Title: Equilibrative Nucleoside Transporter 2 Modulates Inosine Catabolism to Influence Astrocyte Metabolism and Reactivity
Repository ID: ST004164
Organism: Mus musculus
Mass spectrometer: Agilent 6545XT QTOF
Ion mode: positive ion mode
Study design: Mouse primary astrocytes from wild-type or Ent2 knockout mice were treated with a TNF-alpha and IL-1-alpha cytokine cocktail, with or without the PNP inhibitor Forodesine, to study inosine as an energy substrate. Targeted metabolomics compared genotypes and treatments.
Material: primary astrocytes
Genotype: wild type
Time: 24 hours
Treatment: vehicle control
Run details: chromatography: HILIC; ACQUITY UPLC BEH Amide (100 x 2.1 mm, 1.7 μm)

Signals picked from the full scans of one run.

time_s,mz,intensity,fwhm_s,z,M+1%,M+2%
202,1108.649,2.7e2,3,-,-,-
203,826.772,1.1e3,22,-,-,-
203,238.913,7.4e2,21,-,-,-
203,1256.613,6.6e2,8,-,-,-
203,1059.663,5.6e2,6,-,-,-
203,139.941,3.1e2,7,-,-,-
203,728.796,1.0e3,15,-,-,-
204,237.918,4.8e2,25,-,-,-
204,1010.674,4.2e2,6,-,-,-
204,727.800,6.2e2,13,-,-,-
204,1089.681,2.4e2,3,-,-,-
205,1254.618,4.7e2,10,-,-,-
205,1412.632,3.2e2,18,-,-,-
205,1022.725,7.5e2,22,-,-,-
205,1119.704,4.6e2,21,-,-,-
205,632.817,3.8e2,13,-,-,-
205,1186.660,2.8e2,6,1,112,-
206,924.749,1.0e3,22,-,-,-
206,923.753,6.3e2,22,-,-,-
206,1116.705,1.3e3,21,-,-,-
208,431.873,7.1e2,24,-,-,-
208,1021.729,4.8e2,21,-,-,-
210,1118.703,1.4e3,21,-,-,-
210,1216.680,8.1e2,21,-,-,-
210,1117.705,5.8e2,21,-,-,-
211,1166.692,3.7e2,18,-,-,-
211,1218.677,3.6e2,19,-,-,-
213,1068.714,2.3e2,2,-,-,-
214,1215.681,4.5e2,19,-,-,-
216,1214.681,6.9e2,21,-,-,-
216,1167.691,4.5e2,17,-,-,-
216,1314.656,3.0e2,13,-,-,-
217,1217.680,3.3e2,17,-,-,-
219,1120.702,5.5e2,21,-,-,-
225,904.778,1.2e3,6,-,-,-
225,1200.705,4.0e2,4,-,-,-
225,1198.706,3.0e2,4,-,-,-
225,906.776,7.4e2,5,-,-,-
225,1004.753,7.1e2,5,-,-,-
225,1102.730,3.8e2,4,-,-,-
226,710.824,9.5e2,5,-,-,-
226,1100.730,4.7e2,5,-,-,-
226,810.797,3.1e2,2,-,-,-
227,808.800,1.0e3,5,-,-,-
227,1002.755,9.3e2,5,-,-,-
227,614.846,3.7e2,5,-,-,-
227,416.894,1.1e3,5,-,-,-
227,888.803,9.4e2,4,-,-,-
227,792.826,7.2e2,3,-,-,-
227,890.803,4.6e2,3,-,-,-
228,774.855,1.5e3,2,-,-,-
228,498.897,1.4e3,2,-,-,-
228,596.873,1.3e3,2,-,-,-
228,694.850,8.1e2,2,-,-,-
228,970.806,7.7e2,1,-,-,-
228,160.901,8.8e2,2,-,-,-
229,302.944,1.3e3,2,-,-,-
229,874.964,1.5e3,2,-,-,-
229,1038.968,9.2e2,2,-,-,-
229,1120.971,6.9e2,5,-,-,-
230,1202.972,4.6e2,4,-,-,-
231,981.993,3.8e2,3,-,-,-
231,966.019,4.8e2,2,-,-,-
231,1253.029,3.8e2,2,-,-,-
231,933.005,3.6e2,3,-,-,-
232,1089.024,1.4e3,3,-,-,-
232,1171.026,1.1e3,3,-,-,-
232,1015.008,3.8e2,2,-,-,-
232,1104.997,1.1e3,4,-,-,-
232,1187.000,7.9e2,4,-,-,-
232,974.008,5.0e2,3,-,-,-
233,1022.996,1.5e3,5,1,28,-
233,964.954,1.2e3,2,-,-,-
233,948.980,1.2e3,2,-,-,-
233,866.978,1.2e3,2,-,-,-
233,874.964,1.5e3,2,-,-,-
233,882.951,1.1e3,2,-,-,-
233,972.940,1.0e3,2,-,-,-
233,898.925,9.4e2,2,-,-,-
233,890.938,9.1e2,3,-,-,-
233,980.927,8.1e2,2,-,-,-
233,374.962,6.9e2,3,-,-,-
234,652.917,1.5e3,3,-,-,-
234,644.930,1.4e3,3,-,-,-
234,808.935,1.4e3,2,-,-,-
234,816.922,1.0e3,2,-,-,-
234,824.910,8.6e2,2,-,-,-
234,906.912,8.3e2,2,-,-,-
234,832.897,7.7e2,2,-,-,-
234,840.883,7.5e2,2,-,-,-
234,914.899,6.3e2,2,-,-,-
234,938.860,4.2e2,2,-,-,-
234,242.961,3.8e2,4,-,-,-
234,668.891,1.1e3,3,-,-,-
234,586.888,1.1e3,4,-,-,-
234,398.922,1.1e3,4,-,-,-
234,578.901,1.1e3,3,-,-,-
234,742.906,1.0e3,2,-,-,-
234,750.894,1.0e3,2,-,-,-
234,390.936,8.5e2,3,-,-,-
234,660.904,8.0e2,3,-,-,-
234,758.880,7.2e2,2,-,-,-
234,406.908,6.5e2,4,-,-,-
234,766.868,5.9e2,3,-,-,-
234,856.856,4.5e2,2,-,-,-
234,84.964,4.3e2,6,-,-,-
234,872.831,3.9e2,2,-,-,-
234,482.924,3.8e2,2,-,-,-
235,78.956,1.3e3,6,-,-,-
235,496.899,1.2e3,3,-,-,-
235,146.926,1.0e3,6,-,-,-
235,220.941,7.6e2,4,-,-,-
235,676.878,7.4e2,3,-,-,-
235,684.865,6.7e2,2,-,-,-
235,774.855,6.5e2,3,-,-,-
235,692.852,6.5e2,2,-,-,-
235,318.917,6.2e2,4,-,-,-
235,610.850,6.1e2,3,-,-,-
235,528.903,5.4e2,3,-,-,-
235,790.828,4.3e2,2,-,-,-
235,700.839,4.1e2,3,-,-,-
235,258.935,3.7e2,3,-,-,-
235,864.842,3.3e2,2,-,-,-
235,234.917,1.5e3,4,-,-,-
235,504.885,1.0e3,4,-,-,-
235,512.872,8.0e2,3,-,-,-
235,266.921,7.5e2,4,-,-,-
235,594.876,7.3e2,3,-,-,-
235,414.896,7.3e2,4,-,-,-
235,602.862,6.5e2,4,-,-,-
235,430.927,5.9e2,3,-,-,-
235,544.878,4.4e2,3,-,-,-
235,708.826,4.1e2,3,-,-,-
236,332.894,1.3e3,4,-,-,-
236,626.823,5.4e2,3,-,-,-
236,544.821,4.9e2,4,-,-,-
236,520.860,4.7e2,3,-,-,-
236,348.925,4.0e2,2,-,-,-
236,342.879,3.6e2,3,-,-,-
236,486.837,3.6e2,3,-,-,-
236,470.862,3.4e2,2,-,-,-
236,340.880,1.3e3,5,-,-,-
236,348.868,1.1e3,5,-,-,-
236,430.871,7.4e2,5,-,-,-
236,282.896,6.0e2,5,-,-,-
236,446.844,5.7e2,5,-,-,-
236,462.876,5.7e2,4,-,-,-
236,446.902,5.6e2,4,-,-,-
236,528.846,5.5e2,4,-,-,-
236,422.883,4.9e2,4,-,-,-
236,364.898,3.7e2,3,-,-,-
236,642.796,3.1e2,2,-,-,-
237,296.065,1.3e3,3,-,-,-
237,422.105,6.7e2,2,-,-,-
237,502.810,3.8e2,2,-,-,-
237,356.854,3.4e2,4,-,-,-
237,364.842,1.1e3,6,-,-,-
237,96.928,7.6e2,9,-,-,-
237,404.833,5.6e2,4,-,-,-
237,375.097,5.3e2,3,-,-,-
237,388.860,3.7e2,2,-,-,-
237,274.910,2.9e2,4,-,-,-
238,191.040,9.1e2,4,-,-,-
238,250.891,4.7e2,8,-,-,-
238,470.804,3.6e2,3,-,-,-
238,298.870,3.3e2,4,-,-,-
238,266.865,9.9e2,10,-,-,-
238,462.817,3.6e2,3,-,-,-
239,380.815,6.1e2,8,-,-,-
239,372.829,3.4e2,6,-,-,-
239,306.857,7.4e2,9,-,-,-
240,420.807,3.9e2,5,-,-,-
240,486.779,2.6e2,4,-,-,-
240,244.969,4.0e2,5,-,-,-
241,444.768,3.9e2,6,-,-,-
242,227.186,2.5e2,3,-,-,-
242,388.802,6.0e2,10,-,-,-
242,428.795,2.4e2,2,-,-,-
243,282.838,1.2e3,15,-,-,-
243,322.831,1.0e3,11,-,-,-
243,404.776,8.4e2,13,-,-,-
243,130.050,8.3e2,6,-,-,-
243,143.154,3.6e2,5,-,-,-
243,420.750,7.9e2,28,-,-,-
243,460.742,3.8e2,12,-,-,-
243,73.085,3.1e2,6,-,-,-
243,340.802,3.0e2,2,-,-,-
244,338.805,1.1e3,11,-,-,-
244,542.688,3.0e2,4,-,-,-
244,300.811,2.9e2,9,-,-,-
244,86.060,4.4e2,3,-,-,-
244,385.128,3.6e2,3,-,-,-
246,236.929,3.8e2,5,-,-,-
246,194.117,2.9e2,3,-,-,-
246,101.060,7.0e2,7,-,-,-
246,422.749,3.3e2,9,-,-,-
247,476.715,2.9e2,8,-,-,-
248,198.973,3.5e2,3,-,-,-
248,286.212,3.1e2,7,-,-,-
248,214.948,1.3e3,6,-,-,-
